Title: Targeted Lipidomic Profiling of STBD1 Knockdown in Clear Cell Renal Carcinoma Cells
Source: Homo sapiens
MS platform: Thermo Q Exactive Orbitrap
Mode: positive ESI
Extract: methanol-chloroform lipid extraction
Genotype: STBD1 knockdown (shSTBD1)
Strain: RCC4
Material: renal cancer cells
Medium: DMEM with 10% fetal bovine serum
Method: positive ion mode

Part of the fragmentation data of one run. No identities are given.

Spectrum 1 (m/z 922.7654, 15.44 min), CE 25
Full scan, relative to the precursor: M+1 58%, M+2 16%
197.0812 [100] / 688.0468 [55] /
405.8002 [48] / 515.8876 [46] /
731.7835 [46] / 182.8836 [43] /
133.1270 [39] / 146.9819 [39]

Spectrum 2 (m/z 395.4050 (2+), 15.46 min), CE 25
386.8922 [100] / 395.4056 [88] /
387.3938 [27] / 97.4831 [16] /
337.8501 [10] / 732.7458 [6] /
522.5981 [3] / 123.0920 [3] /
715.7106 [3] / 151.4865 [2] /
129.2770 [2] / 476.4368 [2] /
638.7963 [2] / 142.1541 [2]

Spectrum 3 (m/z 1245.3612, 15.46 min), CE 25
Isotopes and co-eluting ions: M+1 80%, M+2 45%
229.9382 [100] / 268.9023 [86] /
183.8324 [83] / 771.8015 [81] /
174.8420 [77] / 135.0131 [70] /
111.0762 [63]

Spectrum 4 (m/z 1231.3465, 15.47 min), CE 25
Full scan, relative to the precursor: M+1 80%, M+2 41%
97.4785 [100] / 97.4847 [100] /
844.0403 [48] / 547.2828 [47] /
207.5220 [45] / 144.7560 [44] /
101.6491 [44] / 97.6287 [40] /
106.2904 [38] / 102.6513 [36]

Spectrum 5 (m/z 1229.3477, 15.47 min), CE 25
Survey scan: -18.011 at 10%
1127.8774 [100] / 280.2112 [81] /
558.8071 [78] / 213.1243 [73]

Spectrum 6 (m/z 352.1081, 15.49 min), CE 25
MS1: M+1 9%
102.1283 [100] / 226.0272 [5] /
180.1415 [5] / 163.1625 [4] /
115.9355 [4] / 77.9586 [4]

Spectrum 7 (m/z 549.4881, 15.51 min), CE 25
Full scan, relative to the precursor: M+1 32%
549.4815 [100] / 95.0861 [39] /
109.1014 [35] / 83.0861 [25] /
81.0706 [24] / 97.1016 [22] /
135.1169 [21] / 123.1168 [17] /
265.2527 [15] / 85.1018 [13] /
121.1013 [12] / 497.5007 [9] /
264.8899 [9]

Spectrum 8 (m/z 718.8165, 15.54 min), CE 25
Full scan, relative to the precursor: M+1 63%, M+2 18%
718.8205 [100] / 594.6389 [45] /
125.1076 [44] / 184.0743 [12] /
593.6405 [8] / 79.8684 [7] /
126.1112 [6] / 675.6990 [5] /
578.9595 [5] / 594.7266 [4] /
258.8885 [3] / 155.1192 [2]

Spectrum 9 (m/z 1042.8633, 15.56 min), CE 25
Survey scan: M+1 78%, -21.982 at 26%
1042.8623 [100] / 97.4811 [5] /
115.8743 [5] / 115.8656 [3] /
97.4869 [2] / 87.4659 [2]

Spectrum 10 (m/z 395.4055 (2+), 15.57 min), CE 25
386.8921 [100] / 395.4058 [98] /
387.3929 [25] / 337.8504 [10] /
732.7394 [4] / 97.4818 [4] /
522.6013 [3] / 123.0921 [3] /
715.7233 [2] / 372.8796 [2] /
161.4394 [2]

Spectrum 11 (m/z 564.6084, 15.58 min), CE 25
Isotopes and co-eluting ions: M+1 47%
564.6093 [100] / 500.5233 [1] /
81.0151 [1] / 297.9915 [1] /
159.0427 [1] / 169.1370 [1]

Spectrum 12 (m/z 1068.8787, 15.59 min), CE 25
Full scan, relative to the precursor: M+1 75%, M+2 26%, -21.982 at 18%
1068.8784 [100] / 1057.8577 [1] /
405.7954 [1] / 380.9221 [1] /
502.4608 [1] / 324.1728 [1] /
453.4303 [1] / 86.0265 [1]
